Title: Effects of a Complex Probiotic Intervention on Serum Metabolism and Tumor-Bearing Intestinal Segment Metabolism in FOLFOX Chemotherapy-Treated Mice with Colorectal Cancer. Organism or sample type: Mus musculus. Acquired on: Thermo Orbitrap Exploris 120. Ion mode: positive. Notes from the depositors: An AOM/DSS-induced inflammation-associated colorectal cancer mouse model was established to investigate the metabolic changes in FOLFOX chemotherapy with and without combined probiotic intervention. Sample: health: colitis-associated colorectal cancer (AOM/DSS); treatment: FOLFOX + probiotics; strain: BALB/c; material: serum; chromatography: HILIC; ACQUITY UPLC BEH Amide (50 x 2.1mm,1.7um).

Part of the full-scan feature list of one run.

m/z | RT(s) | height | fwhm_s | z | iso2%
818.631 | 48 | 2.0e5 | 10 | - | -
790.554 | 48 | 1.8e5 | 11 | - | -
70.065 | 48 | 1.4e5 | 29 | - | -
282.120 | 48 | 1.1e5 | 3 | - | -
144.102 | 48 | 1.1e5 | 6 | - | -
820.640 | 49 | 3.3e5 | 11 | - | -
881.504 | 49 | 3.1e5 | 11 | 1 | -
173.067 | 49 | 2.4e5 | 5 | - | -
199.180 | 49 | 2.0e5 | 32 | - | -
475.282 | 49 | 1.8e5 | 14 | - | -
883.516 | 49 | 1.7e5 | 21 | - | -
431.265 | 49 | 1.4e5 | 4 | - | -
242.175 | 49 | 1.2e5 | 5 | - | -
144.066 | 49 | 1.1e5 | 9 | - | -
412.325 | 49 | 1.1e5 | 10 | - | -
478.197 | 49 | 1.0e5 | 3 | - | -
798.093 | 49 | 1.0e5 | 5 | - | -
909.534 | 49 | 1.8e5 | 20 | - | -
467.301 | 49 | 1.1e5 | 11 | - | -
254.067 | 49 | 9.4e4 | 7 | - | -
170.071 | 50 | 3.4e5 | 30 | - | -
750.565 | 50 | 3.1e5 | 10 | - | -
335.222 | 50 | 2.7e5 | 9 | - | -
628.499 | 50 | 2.0e5 | 43 | - | -
317.211 | 50 | 1.7e5 | 10 | - | -
301.216 | 50 | 1.3e5 | 5 | - | -
615.487 | 50 | 1.0e5 | 22 | - | -
180.088 | 51 | 2.6e5 | 5 | - | -
235.119 | 51 | 2.4e5 | 6 | - | -
409.306 | 51 | 2.3e5 | 16 | - | -
482.404 | 51 | 2.2e5 | 45 | - | -
104.107 | 51 | 2.1e5 | 15 | - | -
132.987 | 51 | 2.0e5 | 9 | - | -
372.274 | 51 | 1.7e5 | 7 | - | -
893.561 | 51 | 1.5e5 | 19 | - | -
416.301 | 51 | 1.5e5 | 11 | - | -
319.227 | 51 | 1.3e5 | 4 | - | -
107.967 | 51 | 9.1e4 | 3 | - | -
88.112 | 51 | 8.4e4 | 5 | - | -
175.082 | 51 | 5.0e5 | 5 | - | -
97.040 | 51 | 3.1e5 | 26 | - | -
103.050 | 51 | 2.7e5 | 5 | - | -
865.528 | 51 | 2.4e5 | 9 | - | -
146.980 | 51 | 2.3e5 | 25 | - | -
678.470 | 51 | 1.7e5 | 17 | - | -
789.554 | 51 | 1.5e5 | 8 | - | -
127.087 | 51 | 1.2e5 | 21 | - | -
929.505 | 51 | 1.1e5 | 7 | - | -
840.574 | 51 | 1.0e5 | 9 | - | -
172.153 | 51 | 9.3e4 | 4 | - | -
230.175 | 52 | 6.8e5 | 3 | - | -
212.164 | 52 | 6.4e5 | 3 | - | -
197.064 | 52 | 3.1e5 | 6 | - | -
209.023 | 52 | 1.5e5 | 9 | - | -
143.081 | 52 | 1.4e5 | 27 | - | -
184.003 | 52 | 1.2e5 | 9 | - | -
213.038 | 52 | 1.1e5 | 3 | - | -
142.123 | 52 | 9.3e4 | 20 | - | -
801.548 | 52 | 8.2e4 | 5 | - | -
86.096 | 53 | 1.7e6 | 5 | - | -
144.982 | 53 | 4.5e5 | 25 | - | -
202.217 | 53 | 2.2e5 | 7 | - | -
128.082 | 53 | 1.2e5 | 24 | - | -
227.994 | 53 | 1.1e5 | 12 | - | -
202.180 | 53 | 1.0e5 | 7 | - | -
494.296 | 53 | 9.2e4 | 6 | - | -
109.059 | 53 | 8.8e4 | 9 | - | -
170.080 | 53 | 8.0e4 | 6 | - | -
191.077 | 53 | 2.7e5 | 5 | - | -
253.093 | 53 | 2.1e5 | 5 | - | -
522.356 | 53 | 1.1e5 | 19 | - | -
133.079 | 53 | 1.0e5 | 14 | - | -
788.519 | 53 | 9.2e4 | 5 | - | -
468.389 | 53 | 8.7e4 | 5 | - | -
175.087 | 54 | 7.1e5 | 38 | - | -
213.059 | 54 | 4.7e5 | 5 | - | -
229.033 | 54 | 2.4e5 | 5 | - | -
533.286 | 54 | 2.3e5 | 13 | - | -
201.062 | 54 | 1.9e5 | 4 | - | -
154.098 | 54 | 1.7e5 | 7 | - | -
794.626 | 54 | 1.7e5 | 11 | - | -
751.570 | 54 | 1.6e5 | 13 | - | -
258.108 | 54 | 1.4e5 | 4 | - | -
283.175 | 54 | 1.3e5 | 21 | - | -
726.562 | 54 | 1.3e5 | 18 | - | -
148.072 | 54 | 1.2e5 | 3 | - | -
126.066 | 54 | 1.0e5 | 3 | - | -
430.377 | 54 | 1.0e5 | 12 | - | -
549.259 | 54 | 1.0e5 | 5 | - | -
270.112 | 54 | 1.0e5 | 22 | - | -
546.353 | 54 | 9.2e4 | 10 | - | -
120.081 | 54 | 8.3e4 | 5 | - | -
845.530 | 54 | 8.0e5 | 23 | 1 | 16
829.556 | 54 | 8.0e5 | 22 | - | -
848.558 | 54 | 7.9e5 | 23 | 1 | 34
826.562 | 54 | 6.7e5 | 11 | 1 | -
872.558 | 54 | 6.6e5 | 13 | 1 | -
491.277 | 54 | 4.7e5 | 18 | - | -
493.293 | 54 | 3.9e5 | 16 | - | -
274.958 | 54 | 2.6e5 | 7 | - | -
393.225 | 54 | 2.0e5 | 5 | - | -
547.244 | 54 | 1.9e5 | 12 | - | -
409.199 | 54 | 1.8e5 | 5 | - | -
978.591 | 54 | 1.8e5 | 5 | 1 | -
980.606 | 54 | 1.5e5 | 6 | - | -
189.066 | 54 | 1.3e5 | 23 | - | -
773.532 | 54 | 1.2e5 | 4 | - | -
485.287 | 54 | 1.2e5 | 15 | - | -
1006.621 | 54 | 1.1e5 | 5 | - | -
174.066 | 54 | 1.1e5 | 22 | - | -
284.078 | 54 | 9.9e4 | 5 | - | -
91.618 | 54 | 9.7e4 | 6 | - | -
457.023 | 55 | 9.1e5 | 6 | 1 | -
509.288 | 55 | 6.2e5 | 17 | 1 | -
122.081 | 55 | 5.5e5 | 31 | - | -
137.046 | 55 | 5.0e5 | 7 | - | -
902.577 | 55 | 4.9e5 | 30 | 1 | -
822.538 | 55 | 4.9e5 | 13 | 1 | -
145.076 | 55 | 4.3e5 | 10 | - | -
258.984 | 55 | 3.0e5 | 7 | - | -
472.997 | 55 | 2.6e5 | 7 | - | -
531.270 | 55 | 2.5e5 | 10 | - | -
596.415 | 55 | 2.2e5 | 15 | - | -
329.139 | 55 | 1.5e5 | 8 | - | -
537.099 | 55 | 1.3e5 | 3 | - | -
467.277 | 55 | 1.2e5 | 7 | - | -
390.156 | 55 | 9.7e4 | 14 | - | -
352.321 | 55 | 8.4e4 | 5 | - | -
130.159 | 56 | 2.4e6 | 5 | 1 | -
341.073 | 56 | 6.6e5 | 5 | - | -
856.584 | 56 | 5.7e5 | 21 | 1 | -
441.049 | 56 | 5.5e5 | 7 | - | -
821.531 | 56 | 4.1e5 | 22 | - | -
379.029 | 56 | 2.1e5 | 3 | - | -
88.022 | 56 | 1.6e5 | 26 | - | -
920.586 | 56 | 1.5e5 | 24 | - | -
325.104 | 56 | 1.4e5 | 21 | - | -
453.344 | 56 | 1.3e5 | 10 | - | -
317.113 | 56 | 1.3e5 | 4 | - | -
307.094 | 56 | 1.2e5 | 12 | - | -
243.010 | 56 | 1.2e5 | 5 | - | -
106.032 | 56 | 1.2e5 | 15 | - | -
300.253 | 56 | 1.1e5 | 4 | - | -
601.277 | 56 | 9.5e4 | 8 | - | -
389.257 | 56 | 9.2e4 | 11 | - | -
566.514 | 56 | 8.7e4 | 13 | - | -
725.561 | 57 | 2.9e5 | 23 | - | -
74.098 | 57 | 2.2e5 | 7 | - | -
636.315 | 57 | 1.0e5 | 13 | - | -
95.060 | 57 | 8.1e4 | 9 | - | -
786.639 | 57 | 4.3e5 | 14 | - | -
287.077 | 57 | 2.7e5 | 28 | - | -
473.266 | 57 | 1.8e5 | 16 | - | -
162.076 | 57 | 1.3e5 | 23 | - | -
544.040 | 57 | 1.1e5 | 9 | - | -
452.394 | 57 | 1.1e5 | 25 | - | -
386.309 | 57 | 8.5e4 | 5 | - | -
152.071 | 57 | 8.1e4 | 7 | - | -
114.091 | 58 | 4.1e5 | 31 | - | -
545.036 | 58 | 2.5e5 | 13 | - | -
178.071 | 58 | 2.2e5 | 31 | - | -
650.439 | 58 | 2.0e5 | 16 | - | -
98.975 | 58 | 1.4e5 | 18 | - | -
300.202 | 58 | 1.0e5 | 22 | - | -
151.061 | 58 | 1.3e6 | 5 | 1 | -
186.076 | 58 | 8.6e5 | 5 | - | -
283.104 | 58 | 8.6e5 | 5 | 1 | -
138.055 | 58 | 8.4e5 | 6 | - | -
321.060 | 58 | 5.5e5 | 5 | - | -
305.086 | 58 | 3.8e5 | 6 | - | -
90.055 | 58 | 3.4e5 | 28 | - | -
431.265 | 58 | 3.3e5 | 7 | - | -
168.066 | 58 | 2.6e5 | 7 | - | -
283.094 | 58 | 2.4e5 | 9 | - | -
111.092 | 58 | 1.7e5 | 31 | - | -
218.212 | 58 | 1.1e5 | 3 | - | -
882.506 | 58 | 1.1e5 | 9 | - | -
179.064 | 58 | 1.0e5 | 10 | - | -
176.082 | 58 | 9.9e4 | 15 | - | -
170.096 | 58 | 8.9e4 | 10 | - | -
468.389 | 58 | 8.1e4 | 9 | - | -
165.066 | 58 | 8.0e4 | 4 | - | -
543.038 | 59 | 4.1e5 | 12 | - | -
87.055 | 59 | 2.6e5 | 31 | - | -
929.503 | 59 | 7.9e4 | 9 | - | -
181.028 | 60 | 4.1e5 | 23 | - | -
158.012 | 60 | 2.8e5 | 26 | - | -
512.416 | 60 | 1.1e5 | 23 | - | -
144.066 | 60 | 1.0e5 | 9 | - | -
123.092 | 60 | 7.1e4 | 7 | - | -
659.513 | 60 | 6.9e4 | 6 | - | -
88.076 | 60 | 1.4e6 | 29 | 1 | -
120.066 | 60 | 2.5e5 | 30 | - | -
98.071 | 60 | 1.6e5 | 31 | - | -
194.118 | 60 | 1.2e5 | 7 | - | -
107.967 | 60 | 1.1e5 | 5 | - | -
142.035 | 60 | 1.1e5 | 12 | - | -
70.029 | 60 | 9.1e4 | 15 | - | -
716.555 | 60 | 8.8e4 | 7 | - | -
157.975 | 60 | 8.5e4 | 12 | - | -
219.174 | 60 | 8.1e4 | 10 | - | -
140.002 | 61 | 7.1e5 | 22 | - | -
596.343 | 61 | 4.1e5 | 15 | 1 | -
199.999 | 61 | 3.2e5 | 15 | - | -
375.130 | 61 | 2.3e5 | 9 | - | -
176.983 | 61 | 1.1e5 | 9 | - | -
910.539 | 61 | 9.1e4 | 8 | - | -
212.164 | 61 | 8.5e4 | 6 | - | -
184.064 | 62 | 2.7e6 | 6 | 1 | 5
222.020 | 62 | 4.1e5 | 7 | - | -
235.108 | 62 | 3.2e5 | 5 | - | -
160.060 | 62 | 1.3e5 | 20 | - | -
750.540 | 62 | 1.1e5 | 9 | - | -
652.412 | 62 | 8.1e4 | 5 | - | -
905.592 | 62 | 8.0e4 | 5 | - | -
123.055 | 62 | 6.4e4 | 7 | - | -
512.467 | 62 | 8.8e5 | 13 | 1 | -
140.118 | 62 | 4.8e5 | 38 | - | -
206.046 | 62 | 3.0e5 | 6 | - | -
218.082 | 62 | 2.2e5 | 5 | - | -
123.941 | 62 | 8.5e4 | 5 | - | -
199.001 | 63 | 4.6e5 | 28 | - | -
165.051 | 63 | 2.5e5 | 25 | - | -
100.076 | 63 | 2.4e5 | 30 | - | -
200.997 | 63 | 1.9e5 | 27 | - | -
252.003 | 63 | 1.7e5 | 5 | - | -
787.659 | 63 | 1.5e5 | 4 | - | -
139.915 | 63 | 1.5e5 | 7 | - | -
270.013 | 63 | 9.8e4 | 3 | - | -
510.452 | 64 | 4.9e5 | 13 | - | -
104.107 | 64 | 2.1e5 | 14 | - | -
158.972 | 64 | 1.5e5 | 13 | - | -
277.068 | 64 | 1.3e5 | 5 | - | -
89.738 | 64 | 6.8e5 | 5 | - | -
174.185 | 64 | 5.1e5 | 5 | - | -
188.082 | 64 | 1.6e5 | 31 | - | -
293.029 | 64 | 1.4e5 | 5 | - | -
175.985 | 64 | 8.5e4 | 11 | - | -
249.028 | 65 | 5.1e5 | 6 | - | -
136.062 | 65 | 3.2e5 | 8 | - | -
807.536 | 65 | 1.9e5 | 11 | - | -
743.574 | 65 | 9.0e4 | 7 | - | -
352.321 | 65 | 7.2e4 | 4 | - | -
109.059 | 65 | 6.8e4 | 4 | - | -
375.037 | 66 | 2.3e5 | 3 | - | -
511.455 | 66 | 1.9e5 | 9 | - | -
851.639 | 66 | 1.8e5 | 18 | - | -
416.301 | 66 | 1.6e5 | 5 | - | -
498.451 | 66 | 1.2e5 | 7 | - | -
233.051 | 66 | 1.1e5 | 4 | - | -
204.086 | 66 | 9.8e4 | 7 | - | -
727.573 | 66 | 9.1e4 | 13 | - | -
253.141 | 66 | 8.4e4 | 4 | - | -
829.619 | 67 | 1.4e6 | 7 | 1 | -
554.324 | 67 | 1.1e6 | 6 | 1 | 7
845.593 | 67 | 8.0e5 | 7 | 1 | -
847.607 | 67 | 6.5e5 | 7 | 1 | -
827.606 | 67 | 6.1e5 | 8 | 1 | -
843.577 | 67 | 3.5e5 | 9 | 1 | -
855.635 | 67 | 2.8e5 | 8 | 1 | -
799.579 | 67 | 2.5e5 | 5 | 1 | -
162.066 | 67 | 2.4e5 | 31 | - | -
101.071 | 67 | 2.1e5 | 33 | - | -
257.067 | 67 | 2.0e5 | 29 | - | -
815.548 | 67 | 2.0e5 | 7 | - | -
243.097 | 67 | 2.0e5 | 6 | - | -
530.324 | 67 | 1.9e5 | 7 | - | -
267.072 | 67 | 1.6e5 | 19 | - | -
186.066 | 67 | 1.2e5 | 25 | - | -
331.205 | 67 | 1.2e5 | 7 | - | -
300.144 | 67 | 1.1e5 | 5 | - | -
266.010 | 67 | 1.0e5 | 3 | - | -
324.059 | 67 | 2.2e6 | 3 | 1 | -
308.085 | 67 | 1.0e6 | 4 | - | -
510.356 | 67 | 5.3e5 | 7 | 1 | -
127.098 | 67 | 4.2e5 | 17 | - | -
274.093 | 67 | 2.2e5 | 28 | - | -
806.530 | 67 | 2.1e5 | 9 | - | -
337.142 | 67 | 2.0e5 | 7 | - | -
307.107 | 67 | 1.9e5 | 28 | - | -
822.657 | 67 | 1.8e5 | 7 | 1 | -
841.716 | 67 | 1.8e5 | 10 | - | -
85.028 | 67 | 1.7e5 | 27 | - | -
753.594 | 67 | 1.6e5 | 8 | - | -
871.610 | 67 | 1.5e5 | 7 | - | -
92.629 | 67 | 1.4e5 | 9 | - | -
89.962 | 68 | 8.0e5 | 17 | - | -
267.059 | 68 | 6.0e5 | 3 | - | -
150.076 | 68 | 4.3e5 | 12 | - | -
90.073 | 68 | 3.9e5 | 17 | - | -
359.192 | 68 | 2.9e5 | 3 | - | -
112.059 | 68 | 2.1e5 | 39 | - | -
89.625 | 68 | 2.1e5 | 10 | - | -
340.991 | 68 | 2.1e5 | 3 | - | -
86.399 | 68 | 2.0e5 | 9 | - | -
302.088 | 68 | 1.6e5 | 8 | - | -
165.066 | 68 | 1.5e5 | 8 | - | -
231.088 | 68 | 1.4e5 | 17 | - | -
827.701 | 68 | 1.4e5 | 15 | - | -
838.684 | 68 | 1.4e5 | 8 | - | -
807.736 | 68 | 1.4e5 | 9 | - | -
508.340 | 68 | 1.2e5 | 5 | - | -
498.325 | 68 | 1.2e5 | 3 | - | -
317.211 | 68 | 1.2e5 | 4 | - | -
86.511 | 68 | 9.9e4 | 5 | - | -
414.141 | 68 | 9.0e4 | 7 | - | -
363.216 | 69 | 1.5e6 | 6 | 1 | -
112.050 | 69 | 1.3e6 | 5 | - | -
299.089 | 69 | 5.5e5 | 29 | - | -
96.922 | 69 | 3.4e5 | 5 | - | -
484.436 | 69 | 2.9e5 | 15 | - | -
169.061 | 69 | 2.2e5 | 37 | - | -
335.222 | 69 | 1.6e5 | 9 | - | -
839.698 | 69 | 1.5e5 | 10 | - | -
333.069 | 69 | 1.2e5 | 13 | - | -
800.672 | 69 | 1.2e5 | 19 | - | -
482.421 | 69 | 1.1e5 | 3 | - | -
245.077 | 69 | 1.6e6 | 5 | 1 | -
257.113 | 69 | 1.4e6 | 5 | 1 | -
79.452 | 69 | 9.1e5 | 3 | - | -
79.230 | 69 | 8.4e5 | 2 | - | -
79.008 | 69 | 7.3e5 | 2 | - | -
220.108 | 69 | 2.6e5 | 33 | - | -
156.984 | 69 | 1.9e5 | 5 | - | -
91.966 | 69 | 1.7e5 | 5 | - | -
89.035 | 69 | 1.4e5 | 12 | - | -
80.948 | 69 | 1.3e5 | 7 | - | -
731.999 | 70 | 1.2e6 | 16 | - | -
741.098 | 70 | 6.1e5 | 15 | - | -
737.104 | 70 | 2.8e5 | 12 | - | -
290.002 | 70 | 2.7e5 | 18 | - | -
366.081 | 70 | 2.6e5 | 15 | - | -
288.005 | 70 | 1.8e5 | 5 | - | -
728.004 | 70 | 1.8e5 | 9 | - | -
291.999 | 70 | 1.8e5 | 5 | - | -
262.103 | 70 | 1.7e5 | 3 | - | -
305.976 | 70 | 1.7e5 | 5 | - | -
218.139 | 70 | 1.6e5 | 3 | - | -
515.288 | 70 | 9.6e4 | 9 | - | -
737.990 | 70 | 6.8e5 | 14 | - | -
730.002 | 70 | 6.0e5 | 17 | - | -
718.021 | 70 | 5.7e5 | 17 | - | -
716.024 | 70 | 5.5e5 | 19 | - | -
743.096 | 70 | 5.1e5 | 12 | - | -
720.019 | 70 | 4.9e5 | 19 | - | -
562.524 | 70 | 2.2e5 | 5 | - | -
199.970 | 70 | 1.8e5 | 14 | - | -
724.012 | 70 | 1.6e5 | 8 | - | -
882.544 | 70 | 1.4e5 | 7 | 1 | 90
499.057 | 71 | 2.1e6 | 33 | - | -
442.059 | 71 | 1.3e6 | 23 | - | -
735.993 | 71 | 1.2e6 | 15 | - | -
389.056 | 71 | 8.1e5 | 27 | - | -
230.046 | 71 | 5.5e5 | 15 | - | -
505.048 | 71 | 2.9e5 | 20 | - | -
745.092 | 71 | 2.6e5 | 14 | - | -
714.997 | 71 | 1.3e5 | 3 | - | -
448.050 | 72 | 2.6e6 | 22 | 1 | 35
115.050 | 72 | 1.9e6 | 3 | - | -
497.059 | 72 | 1.8e6 | 25 | 1 | -
393.050 | 72 | 1.8e6 | 27 | - | -
501.054 | 72 | 1.5e6 | 25 | - | -
733.996 | 72 | 1.4e6 | 15 | - | -
289.041 | 72 | 1.1e6 | 25 | - | -
395.047 | 72 | 9.9e5 | 21 | - | -
503.050 | 72 | 8.1e5 | 19 | - | -
495.062 | 72 | 6.0e5 | 25 | - | -
360.976 | 72 | 4.8e5 | 13 | - | -
234.040 | 72 | 4.2e5 | 15 | - | -
399.162 | 72 | 4.0e5 | 7 | - | -
557.052 | 72 | 2.7e5 | 19 | - | -
872.574 | 72 | 2.5e5 | 4 | - | -
362.974 | 72 | 2.2e5 | 16 | - | -
368.078 | 72 | 2.1e5 | 12 | - | -
725.528 | 72 | 2.0e5 | 5 | - | -
715.129 | 72 | 1.9e5 | 5 | - | -
564.522 | 72 | 1.7e5 | 7 | - | -
346.999 | 72 | 1.6e5 | 21 | - | -
133.050 | 72 | 1.3e5 | 4 | - | -
553.058 | 73 | 2.3e6 | 19 | - | -
247.092 | 73 | 2.3e6 | 5 | 1 | -
551.061 | 73 | 1.7e6 | 18 | - | -
874.073 | 73 | 1.7e6 | 21 | 1 | 73
550.062 | 73 | 1.1e6 | 20 | - | -
114.060 | 73 | 9.9e5 | 6 | - | -
660.063 | 73 | 9.8e5 | 33 | - | -
871.078 | 73 | 9.0e5 | 21 | - | -
870.079 | 73 | 7.9e5 | 19 | - | -
78.786 | 73 | 7.4e5 | 21 | - | -
609.057 | 73 | 5.6e5 | 31 | - | -
603.065 | 73 | 4.8e5 | 27 | - | -
1116.583 | 73 | 3.9e5 | 19 | - | -
229.082 | 73 | 3.8e5 | 5 | - | -
397.044 | 73 | 3.4e5 | 20 | - | -
1111.590 | 73 | 3.3e5 | 19 | - | -
269.074 | 73 | 3.2e5 | 4 | - | -
604.064 | 73 | 3.2e5 | 20 | - | -
211.071 | 73 | 3.1e5 | 3 | - | -
1110.591 | 73 | 2.3e5 | 12 | - | -
496.420 | 73 | 2.2e5 | 45 | - | -
